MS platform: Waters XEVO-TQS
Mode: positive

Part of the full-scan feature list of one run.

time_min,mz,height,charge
8.87,285.603,2.2e7,-
8.87,228.446,1.7e7,-
8.87,428.270,1.7e7,-
8.87,285.731,1.4e7,-
8.89,463.025,6.1e7,-
8.89,463.089,5.7e7,-
8.89,427.182,5.7e7,-
8.89,462.897,5.4e7,-
8.89,463.153,5.4e7,-
8.89,462.961,5.4e7,-
8.89,462.833,5.1e7,-
8.89,360.489,4.5e7,-
8.89,462.705,4.4e7,-
8.89,462.769,4.4e7,-
8.89,427.374,4.3e7,-
8.89,463.345,4.3e7,-
8.89,360.233,3.8e7,-
8.89,462.641,3.5e7,-
8.89,345.832,3.3e7,-
8.89,284.579,2.9e7,-
8.89,427.502,2.8e7,-
8.89,345.704,2.6e7,-
8.89,462.577,2.1e7,-
8.89,370.090,1.9e7,-
8.89,369.834,1.9e7,-
8.89,463.985,1.9e7,-
8.89,370.154,1.9e7,-
8.89,370.026,1.9e7,-
8.89,361.769,1.8e7,-
8.89,427.694,1.8e7,-
8.89,369.898,1.7e7,-
8.89,359.465,1.7e7,-
8.89,346.536,1.6e7,-
8.89,369.642,1.5e7,-
8.89,464.305,1.4e7,-
8.89,361.321,1.4e7,-
8.89,173.018,1.3e7,-
8.89,464.433,1.3e7,-
8.91,349.096,4.0e7,-
8.91,349.160,3.8e7,-
8.91,361.065,3.2e7,-
8.91,463.473,3.0e7,-
8.91,463.537,2.9e7,-
8.91,359.785,2.8e7,-
8.91,463.601,2.3e7,-
8.91,464.049,2.0e7,-
8.91,463.665,2.0e7,-
8.91,463.729,1.9e7,-
8.91,362.089,1.9e7,-
8.91,463.793,1.9e7,-
8.91,464.113,1.9e7,-
8.91,463.857,1.7e7,-
8.91,463.921,1.7e7,-
8.91,349.480,1.6e7,-
8.91,464.369,1.6e7,-
8.91,285.859,1.4e7,-
8.91,464.497,1.4e7,-
8.91,330.534,1.4e7,-
8.92,360.617,4.2e7,-
8.92,360.873,4.1e7,-
8.92,349.224,3.9e7,-
8.92,349.352,3.0e7,-
8.92,370.218,1.9e7,-
8.92,229.278,1.4e7,-
8.92,173.210,1.3e7,-
8.94,405.484,1.3e8,-
8.94,358.825,6.1e7,-
8.94,358.953,5.5e7,-
8.94,360.809,3.9e7,-
8.94,359.337,2.1e7,-
8.94,361.897,1.9e7,-
8.94,362.409,1.6e7,-
8.94,407.597,1.6e7,-
8.94,400.940,1.3e7,-
8.94,361.449,1.3e7,-
8.94,180.954,1.3e7,-
8.94,400.748,1.3e7,-
8.96,358.889,5.9e7,-
8.96,358.313,3.9e7,-
8.96,242.719,1.9e7,-
8.96,464.177,1.9e7,-
8.96,242.783,1.7e7,-
8.96,464.241,1.6e7,-
8.96,314.213,1.4e7,-
8.96,172.954,1.3e7,-
8.97,360.425,4.2e7,-
8.97,362.153,1.9e7,-
8.99,361.961,2.0e7,-
8.99,228.894,1.7e7,-
9.01,386.859,1.3e8,-
9.01,386.923,1.3e8,-
9.01,386.987,1.3e8,-
9.01,386.731,1.3e8,-
9.01,387.243,1.3e8,-
9.01,386.539,1.0e8,-
9.01,387.691,6.9e7,-
9.01,386.475,4.4e7,-
9.01,388.523,3.3e7,-
9.01,389.099,2.1e7,-
9.01,388.779,2.0e7,-
